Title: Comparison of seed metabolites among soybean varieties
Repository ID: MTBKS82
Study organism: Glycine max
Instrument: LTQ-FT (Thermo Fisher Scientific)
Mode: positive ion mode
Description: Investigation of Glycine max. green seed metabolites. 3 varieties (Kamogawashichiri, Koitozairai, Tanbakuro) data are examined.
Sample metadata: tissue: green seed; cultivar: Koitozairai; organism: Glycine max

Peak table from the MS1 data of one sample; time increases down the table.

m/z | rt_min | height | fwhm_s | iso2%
710.638 | 5.63 | 2.8e3 | 8 | -
628.706 | 5.63 | 2.6e3 | 11 | -
290.842 | 5.63 | 2.1e3 | 13 | -
290.854 | 5.63 | 2.0e3 | 13 | -
626.666 | 5.63 | 1.8e3 | 13 | -
458.785 | 5.63 | 1.7e3 | 15 | -
712.617 | 5.63 | 1.4e3 | 13 | -
376.807 | 5.66 | 6.2e3 | 11 | -
630.690 | 5.66 | 4.3e3 | 8 | -
458.778 | 5.66 | 3.5e3 | 11 | -
290.851 | 5.66 | 3.3e3 | 11 | -
374.819 | 5.66 | 3.0e3 | 8 | -
542.711 | 5.66 | 2.2e3 | 13 | -
569.830 | 5.66 | 2.0e3 | 22 | -
794.663 | 5.66 | 1.9e3 | 11 | -
1141.620 | 5.73 | 1.8e3 | 17 | -
378.025 | 5.85 | 1.2e3 | 10 | -
235.176 | 5.85 | 8.7e2 | 12 | -
810.416 | 5.89 | 5.9e3 | 16 | -
652.232 | 6.04 | 5.9e3 | 19 | -
844.294 | 6.08 | 4.7e3 | 9 | -
148.060 | 6.08 | 3.6e3 | 16 | -
814.330 | 6.12 | 5.2e3 | 7 | -
814.216 | 6.12 | 4.6e3 | 9 | -
814.311 | 6.15 | 5.5e3 | 14 | -
814.193 | 6.15 | 5.2e3 | 9 | -
504.203 | 6.15 | 3.1e3 | 10 | -
505.159 | 6.19 | 5.6e3 | 10 | -
705.152 | 6.19 | 3.9e3 | 10 | -
487.149 | 6.19 | 2.0e3 | 12 | -
1047.300 | 6.24 | 4.5e3 | 15 | -
1026.374 | 6.24 | 4.1e3 | 12 | -
505.187 | 6.24 | 2.9e3 | 12 | -
1494.515 | 6.24 | 2.2e3 | 23 | -
1139.654 | 6.28 | 6.1e3 | 12 | -
810.917 | 6.28 | 5.5e3 | 14 | -
1118.725 | 6.28 | 3.3e3 | 12 | -
625.276 | 6.28 | 3.1e3 | 40 | -
610.285 | 6.28 | 3.0e3 | 36 | -
490.160 | 6.28 | 2.0e3 | 15 | -
609.307 | 6.32 | 1.6e3 | 10 | -
543.132 | 6.36 | 4.7e3 | 12 | -
723.219 | 6.36 | 2.2e3 | 12 | -
381.064 | 6.36 | 1.8e3 | 13 | -
723.125 | 6.36 | 1.2e3 | 9 | -
325.098 | 6.40 | 2.7e3 | 16 | -
361.153 | 6.40 | 2.4e3 | 34 | -
343.127 | 6.40 | 2.1e3 | 18 | -
1103.705 | 6.40 | 1.8e3 | 29 | -
685.208 | 6.40 | 1.7e3 | 22 | -
363.069 | 6.44 | 3.5e3 | 10 | -
342.140 | 6.44 | 3.2e3 | 10 | -
523.187 | 6.44 | 2.1e3 | 19 | -
325.106 | 6.47 | 5.9e3 | 13 | -
1027.358 | 6.47 | 4.9e3 | 17 | -
325.103 | 6.47 | 4.1e3 | 13 | -
1369.478 | 6.47 | 3.8e3 | 13 | -
503.209 | 6.47 | 3.4e3 | 10 | -
381.074 | 6.47 | 2.5e3 | 20 | -
360.132 | 6.47 | 2.3e3 | 13 | -
649.249 | 6.47 | 2.2e3 | 10 | -
649.190 | 6.47 | 1.9e3 | 8 | -
476.198 | 6.47 | 1.9e3 | 13 | -
264.060 | 6.47 | 1.2e3 | 13 | -
380.020 | 6.47 | 8.2e2 | 15 | -
381.085 | 6.51 | 4.8e3 | 34 | -
325.099 | 6.51 | 4.2e3 | 10 | -
360.155 | 6.51 | 4.1e3 | 36 | -
360.141 | 6.51 | 3.7e3 | 36 | -
360.159 | 6.51 | 3.1e3 | 31 | -
325.108 | 6.51 | 2.9e3 | 17 | -
190.537 | 6.51 | 1.3e3 | 24 | -
343.107 | 6.51 | 1.1e3 | 10 | -
190.539 | 6.51 | 8.8e2 | 24 | -
264.066 | 6.54 | 6.6e3 | 13 | -
264.062 | 6.54 | 4.4e3 | 13 | -
325.120 | 6.54 | 3.8e3 | 17 | -
1117.389 | 6.54 | 1.7e3 | 10 | -
360.164 | 6.54 | 1.4e3 | 31 | -
180.073 | 6.54 | 1.3e3 | 20 | -
246.062 | 6.54 | 1.2e3 | 8 | -
264.074 | 6.57 | 6.1e3 | 15 | -
458.187 | 6.57 | 5.3e3 | 10 | -
666.246 | 6.57 | 4.4e3 | 8 | -
1370.481 | 6.57 | 2.4e3 | 10 | -
1494.517 | 6.57 | 2.1e3 | 11 | -
543.138 | 6.57 | 1.3e3 | 17 | -
504.175 | 6.57 | 1.2e3 | 13 | -
235.181 | 6.61 | 4.0e3 | 11 | -
606.187 | 6.61 | 3.0e3 | 13 | -
846.309 | 6.61 | 2.3e3 | 10 | -
360.132 | 6.61 | 2.3e3 | 16 | -
351.129 | 6.61 | 1.2e3 | 16 | -
685.273 | 6.61 | 1.2e3 | 27 | -
378.042 | 6.61 | 1.1e3 | 24 | -
376.019 | 6.61 | 9.6e2 | 22 | -
1065.313 | 6.65 | 2.7e3 | 18 | -
523.207 | 6.65 | 1.7e3 | 9 | -
351.125 | 6.65 | 1.3e3 | 18 | -
702.249 | 6.65 | 1.2e3 | 22 | -
864.320 | 6.68 | 3.3e3 | 13 | -
724.200 | 6.68 | 2.2e3 | 16 | -
723.159 | 6.68 | 1.7e3 | 13 | -
609.296 | 6.68 | 1.2e3 | 26 | -
1044.308 | 6.68 | 1.1e3 | 31 | -
1044.383 | 6.72 | 5.2e3 | 20 | -
702.233 | 6.72 | 2.6e3 | 20 | -
702.285 | 6.72 | 2.6e3 | 18 | -
360.132 | 6.72 | 2.0e3 | 10 | -
609.267 | 6.72 | 1.4e3 | 16 | -
723.251 | 6.72 | 1.1e3 | 16 | -
723.127 | 6.76 | 1.2e3 | 13 | -
235.176 | 6.76 | 1.0e3 | 29 | -
516.196 | 6.88 | 3.4e3 | 10 | -
378.048 | 6.88 | 2.3e3 | 22 | -
1101.535 | 6.88 | 1.7e3 | 32 | -
1101.745 | 6.91 | 2.7e3 | 358 | -
376.043 | 6.91 | 2.6e3 | 19 | -
376.019 | 6.91 | 1.6e3 | 47 | -
460.203 | 6.94 | 5.1e3 | 9 | -
1102.617 | 6.94 | 1.9e3 | 37 | -
376.027 | 6.94 | 1.4e3 | 58 | -
322.111 | 6.97 | 6.3e3 | 9 | -
664.224 | 6.97 | 6.2e3 | 7 | -
235.181 | 6.97 | 5.5e3 | 25 | -
381.085 | 7.05 | 1.7e3 | 54 | -
210.061 | 7.09 | 3.2e3 | 12 | -
304.144 | 7.09 | 2.3e3 | 17 | -
304.157 | 7.09 | 2.2e3 | 11 | -
361.153 | 7.09 | 1.9e3 | 12 | -
235.175 | 7.09 | 7.6e2 | 54 | -
304.154 | 7.13 | 3.3e3 | 17 | -
1103.707 | 7.13 | 3.0e3 | 335 | -
407.031 | 7.13 | 1.9e3 | 27 | -
437.973 | 7.13 | 1.7e3 | 16 | -
230.986 | 7.13 | 9.9e2 | 16 | -
438.982 | 7.13 | 9.3e2 | 21 | -
599.058 | 7.17 | 3.6e3 | 24 | -
404.035 | 7.17 | 1.5e3 | 12 | -
1102.787 | 7.17 | 1.4e3 | 62 | -
230.994 | 7.17 | 1.1e3 | 22 | -
423.007 | 7.17 | 8.2e2 | 21 | -
210.061 | 7.20 | 5.0e3 | 14 | -
402.088 | 7.20 | 4.2e3 | 21 | -
230.990 | 7.24 | 6.3e3 | 29 | -
423.017 | 7.24 | 3.5e3 | 24 | -
1101.615 | 7.24 | 1.8e3 | 66 | -
786.144 | 7.24 | 1.6e3 | 17 | -
1102.748 | 7.24 | 1.6e3 | 158 | -
210.063 | 7.24 | 1.0e3 | 19 | -
552.189 | 7.24 | 8.3e2 | 16 | -
230.992 | 7.28 | 1.9e3 | 24 | -
1101.823 | 7.28 | 8.2e2 | 110 | -
380.022 | 7.28 | 7.6e2 | 63 | -
552.177 | 7.32 | 4.4e3 | 35 | -
1102.539 | 7.32 | 8.2e2 | 35 | -
380.032 | 7.37 | 4.7e3 | 33 | -
360.142 | 7.37 | 2.5e3 | 72 | -
906.430 | 7.37 | 2.3e3 | 32 | -
360.159 | 7.37 | 1.9e3 | 52 | -
381.090 | 7.37 | 1.2e3 | 48 | -
378.029 | 7.37 | 9.2e2 | 109 | -
235.172 | 7.37 | 7.8e2 | 25 | -
573.106 | 7.41 | 2.4e3 | 28 | -
894.294 | 7.41 | 1.3e3 | 28 | -
611.289 | 7.41 | 1.0e3 | 33 | -
266.232 | 7.41 | 8.2e2 | 18 | -
180.074 | 7.41 | 8.1e2 | 23 | -
811.381 | 7.41 | 7.6e2 | 40 | -
235.180 | 7.45 | 6.2e3 | 26 | -
702.267 | 7.45 | 3.7e3 | 41 | -
379.039 | 7.45 | 1.9e3 | 124 | -
609.267 | 7.45 | 1.5e3 | 91 | -
360.144 | 7.45 | 1.4e3 | 75 | -
610.259 | 7.45 | 1.1e3 | 289 | -
381.071 | 7.45 | 1.0e3 | 44 | -
235.176 | 7.45 | 9.5e2 | 24 | -
360.132 | 7.49 | 1.7e3 | 46 | -
378.016 | 7.49 | 1.3e3 | 115 | -
377.041 | 7.49 | 9.4e2 | 47 | -
304.641 | 7.49 | 8.8e2 | 251 | -
609.229 | 7.54 | 1.1e3 | 548 | -
810.391 | 7.54 | 9.0e2 | 29 | -
376.028 | 7.58 | 1.9e3 | 345 | -
723.197 | 7.58 | 1.3e3 | 27 | -
981.977 | 7.58 | 9.8e2 | 33 | -
607.266 | 7.58 | 8.0e2 | 33 | -
376.019 | 7.63 | 1.0e3 | 17 | -
1104.708 | 7.63 | 1.0e3 | 46 | -
626.280 | 7.63 | 9.4e2 | 141 | -
540.613 | 7.63 | 7.8e2 | 27 | -
811.467 | 7.63 | 7.6e2 | 43 | -
235.177 | 7.68 | 9.4e2 | 35 | -
810.897 | 7.68 | 9.4e2 | 68 | -
266.232 | 7.68 | 7.8e2 | 34 | -
235.181 | 7.72 | 5.5e3 | 69 | -
1139.654 | 7.87 | 5.8e3 | 151 | -
810.393 | 7.87 | 8.5e2 | 37 | -
380.032 | 7.91 | 4.8e3 | 39 | -
810.441 | 7.91 | 1.9e3 | 532 | -
304.634 | 7.91 | 1.1e3 | 265 | -
376.019 | 8.06 | 1.1e3 | 20 | -
376.032 | 8.10 | 9.8e2 | 178 | -
541.281 | 8.10 | 7.2e2 | 17 | -
1139.743 | 8.15 | 9.6e2 | 63 | -
1139.614 | 8.25 | 9.4e2 | 80 | -
1119.693 | 8.25 | 9.4e2 | 76 | -
1494.507 | 8.25 | 7.9e2 | 38 | -
1118.639 | 8.25 | 7.9e2 | 219 | -
1140.658 | 8.30 | 4.3e3 | 148 | -
236.184 | 8.30 | 1.1e3 | 81 | -
1119.778 | 8.30 | 9.2e2 | 128 | -
235.177 | 8.35 | 1.0e3 | 46 | -
376.019 | 8.45 | 1.2e3 | 26 | -
812.418 | 8.64 | 7.8e2 | 15 | -
376.019 | 8.69 | 1.0e3 | 30 | -
524.198 | 8.94 | 7.2e2 | 39 | -
236.184 | 9.04 | 8.2e2 | 45 | -
381.079 | 9.09 | 1.5e3 | 62 | -
266.233 | 9.14 | 7.5e2 | 36 | -
551.352 | 9.19 | 2.3e3 | 252 | -
378.016 | 9.24 | 1.1e3 | 27 | -
1141.660 | 9.29 | 1.6e3 | 146 | -
609.268 | 9.29 | 1.3e3 | 63 | -
235.181 | 9.34 | 5.4e3 | 63 | -
377.041 | 9.34 | 9.6e2 | 72 | -
376.019 | 9.34 | 9.5e2 | 21 | -
1119.694 | 9.39 | 9.4e2 | 54 | -
469.354 | 9.44 | 9.8e2 | 104 | -
811.376 | 9.44 | 7.8e2 | 145 | -
379.039 | 9.49 | 1.5e3 | 32 | -
810.896 | 9.49 | 1.0e3 | 136 | -
810.943 | 9.64 | 1.5e3 | 281 | -
609.267 | 9.64 | 1.2e3 | 26 | -
376.019 | 9.64 | 1.0e3 | 21 | -
235.180 | 9.69 | 4.6e3 | 26 | -
810.873 | 9.74 | 1.9e3 | 641 | -
1119.775 | 9.84 | 8.8e2 | 23 | -
1101.784 | 9.89 | 1.9e3 | 190 | -
210.061 | 9.93 | 6.6e3 | 8 | -
906.429 | 9.93 | 2.2e3 | 11 | -
360.150 | 10.03 | 2.6e3 | 69 | -
376.019 | 10.03 | 9.7e2 | 17 | -
811.397 | 10.08 | 8.0e2 | 32 | -
379.039 | 10.13 | 1.4e3 | 15 | -
378.016 | 10.13 | 1.0e3 | 12 | -
1119.695 | 10.13 | 8.0e2 | 45 | -
380.032 | 10.17 | 4.7e3 | 128 | -
377.041 | 10.17 | 9.6e2 | 44 | -
810.828 | 10.17 | 9.2e2 | 21 | -
541.282 | 10.17 | 8.1e2 | 18 | -
540.613 | 10.47 | 1.5e3 | 54 | -
810.391 | 10.52 | 8.8e2 | 44 | -
552.355 | 10.52 | 8.3e2 | 62 | -
235.180 | 10.62 | 4.9e3 | 130 | -
609.268 | 10.78 | 1.1e3 | 21 | -
811.921 | 10.83 | 1.6e3 | 25 | -
1119.778 | 10.83 | 8.3e2 | 92 | -
236.184 | 10.88 | 7.5e2 | 83 | -
436.343 | 10.93 | 7.4e2 | 26 | -
392.288 | 10.98 | 8.5e2 | 76 | -
470.357 | 10.98 | 7.4e2 | 15 | -
376.019 | 11.03 | 1.1e3 | 63 | -
608.274 | 11.03 | 7.3e2 | 24 | -
322.098 | 11.17 | 3.3e3 | 13 | -
322.092 | 11.17 | 2.1e3 | 16 | -
379.039 | 11.17 | 1.5e3 | 127 | -
322.111 | 11.22 | 3.8e3 | 16 | -
643.207 | 11.22 | 2.9e3 | 11 | -
161.052 | 11.22 | 1.1e3 | 11 | -
609.242 | 11.22 | 9.6e2 | 291 | -
664.223 | 11.22 | 8.4e2 | 13 | -
294.264 | 11.22 | 7.3e2 | 44 | -
322.100 | 11.26 | 4.3e3 | 16 | -
304.637 | 11.30 | 7.5e2 | 102 | -
551.854 | 11.35 | 1.6e3 | 237 | -
380.032 | 11.40 | 4.3e3 | 92 | -
376.019 | 11.40 | 1.0e3 | 30 | -
235.181 | 11.45 | 4.8e3 | 12 | -
321.099 | 11.45 | 1.1e3 | 17 | -
324.207 | 11.50 | 8.9e2 | 39 | -
1146.758 | 11.54 | 1.8e3 | 51 | -
1119.693 | 11.54 | 1.2e3 | 36 | -
641.191 | 11.59 | 1.2e3 | 25 | -
1494.509 | 11.59 | 8.8e2 | 11 | -
266.233 | 11.59 | 7.2e2 | 42 | -
304.154 | 11.63 | 5.5e3 | 14 | -
304.157 | 11.63 | 3.6e3 | 19 | -
666.133 | 11.63 | 2.7e3 | 14 | -
474.219 | 11.63 | 2.2e3 | 11 | -
380.301 | 11.68 | 1.4e3 | 8 | -
522.379 | 11.68 | 8.3e2 | 11 | -
198.185 | 11.72 | 7.5e2 | 28 | -
378.016 | 11.77 | 1.2e3 | 104 | -
249.206 | 11.87 | 1.1e3 | 107 | -
405.197 | 12.01 | 8.6e2 | 51 | -
378.016 | 12.05 | 1.2e3 | 25 | -
379.044 | 12.05 | 1.2e3 | 17 | -
236.184 | 12.05 | 1.2e3 | 25 | -
173.128 | 12.05 | 9.2e2 | 26 | -
810.482 | 12.05 | 8.5e2 | 34 | -
1139.615 | 12.05 | 8.4e2 | 128 | -
320.592 | 12.08 | 6.5e3 | 8 | -
320.588 | 12.08 | 5.8e3 | 8 | -
160.548 | 12.08 | 5.6e3 | 8 | -
492.157 | 12.08 | 4.8e3 | 11 | -
320.595 | 12.08 | 3.8e3 | 8 | -
173.129 | 12.08 | 9.7e2 | 11 | -
810.851 | 12.11 | 1.0e3 | 50 | -
391.284 | 12.24 | 3.2e3 | 480 | -
1140.658 | 12.29 | 3.5e3 | 245 | -
1118.773 | 12.29 | 1.3e3 | 62 | -
436.343 | 12.29 | 8.5e2 | 61 | -
323.183 | 12.33 | 2.1e3 | 15 | -
611.287 | 12.33 | 8.5e2 | 234 | -
1104.712 | 12.33 | 7.6e2 | 105 | -
416.119 | 12.38 | 5.7e3 | 12 | -
380.032 | 12.38 | 4.6e3 | 32 | -
551.853 | 12.38 | 1.4e3 | 20 | -
416.126 | 12.38 | 9.1e2 | 12 | -
360.150 | 12.38 | 8.3e2 | 56 | -
294.264 | 12.38 | 7.4e2 | 46 | -
420.186 | 12.43 | 3.3e3 | 12 | -
438.197 | 12.43 | 3.2e3 | 12 | -
1102.786 | 12.43 | 1.0e3 | 94 | -
235.180 | 12.48 | 5.6e3 | 37 | -
1139.654 | 12.48 | 4.6e3 | 243 | -
235.176 | 12.58 | 1.0e3 | 82 | -
348.129 | 12.63 | 1.3e3 | 18 | -
540.947 | 12.68 | 1.7e3 | 78 | -
611.934 | 12.73 | 3.1e3 | 15 | -
391.289 | 12.78 | 1.7e3 | 18 | -
583.258 | 12.78 | 1.1e3 | 12 | -
392.287 | 12.83 | 7.9e2 | 23 | -
378.016 | 12.87 | 1.2e3 | 79 | -
377.042 | 12.97 | 8.6e2 | 12 | -
540.612 | 13.12 | 1.8e3 | 138 | -
382.029 | 13.12 | 8.7e2 | 44 | -
420.186 | 13.17 | 3.7e3 | 14 | -
438.198 | 13.17 | 3.1e3 | 14 | -
284.171 | 13.17 | 1.4e3 | 14 | -
267.144 | 13.17 | 1.2e3 | 14 | -
1139.701 | 13.17 | 9.3e2 | 164 | -
235.180 | 13.21 | 6.2e3 | 53 | -
485.124 | 13.21 | 3.5e3 | 12 | -
485.108 | 13.21 | 2.6e3 | 12 | -
485.150 | 13.21 | 2.3e3 | 12 | -
420.191 | 13.21 | 1.1e3 | 9 | -
266.233 | 13.21 | 8.5e2 | 41 | -
1123.705 | 13.21 | 7.7e2 | 32 | -
380.032 | 13.26 | 5.2e3 | 56 | -
552.143 | 13.31 | 4.0e3 | 11 | -
376.019 | 13.31 | 1.2e3 | 46 | -
1124.681 | 13.31 | 9.3e2 | 69 | -
551.854 | 13.41 | 1.5e3 | 76 | -
541.282 | 13.51 | 1.0e3 | 56 | -
608.274 | 13.51 | 7.6e2 | 27 | -
499.156 | 13.56 | 1.4e3 | 12 | -
377.041 | 13.56 | 1.2e3 | 57 | -
500.159 | 13.56 | 8.6e2 | 12 | -
198.185 | 13.56 | 8.5e2 | 82 | -
324.207 | 13.60 | 9.6e2 | 94 | -
810.898 | 13.60 | 9.0e2 | 52 | -
413.165 | 13.66 | 1.8e3 | 21 | -
249.206 | 13.66 | 1.2e3 | 55 | -
1119.776 | 13.66 | 8.3e2 | 96 | -
392.289 | 13.66 | 7.3e2 | 53 | -
266.232 | 13.71 | 9.1e2 | 66 | -
380.032 | 13.89 | 4.7e3 | 28 | -
624.763 | 13.89 | 2.3e3 | 19 | -
624.275 | 13.89 | 1.3e3 | 14 | -
607.259 | 13.89 | 1.1e3 | 31 | -
625.262 | 13.89 | 7.8e2 | 43 | -
155.560 | 13.94 | 1.5e3 | 10 | -
155.560 | 13.94 | 1.4e3 | 18 | -
380.022 | 13.94 | 8.0e2 | 172 | -
391.292 | 13.98 | 7.3e2 | 63 | -
166.085 | 14.02 | 7.7e2 | 12 | -
207.113 | 14.07 | 4.2e3 | 10 | -
556.364 | 14.07 | 1.3e3 | 10 | -
311.110 | 14.11 | 4.4e3 | 17 | -
166.086 | 14.11 | 3.7e3 | 10 | -
155.561 | 14.11 | 2.5e3 | 15 | -
312.131 | 14.11 | 1.2e3 | 14 | -
311.137 | 14.11 | 1.2e3 | 10 | -
311.107 | 14.11 | 1.2e3 | 15 | -
311.104 | 14.11 | 1.1e3 | 10 | -
304.641 | 14.11 | 8.8e2 | 133 | -
811.375 | 14.11 | 7.8e2 | 133 | -
1101.534 | 14.14 | 1.0e3 | 100 | -
810.396 | 14.22 | 1.3e3 | 69 | -
220.118 | 14.31 | 2.3e3 | 9 | -
376.124 | 14.31 | 1.4e3 | 20 | -
220.116 | 14.36 | 9.0e2 | 17 | -
220.118 | 14.41 | 6.5e3 | 11 | -
361.076 | 14.41 | 7.6e2 | 43 | -
611.289 | 14.41 | 7.4e2 | 26 | -
378.016 | 14.50 | 1.3e3 | 53 | -
608.274 | 14.55 | 7.4e2 | 26 | -
380.032 | 14.60 | 5.3e3 | 29 | -
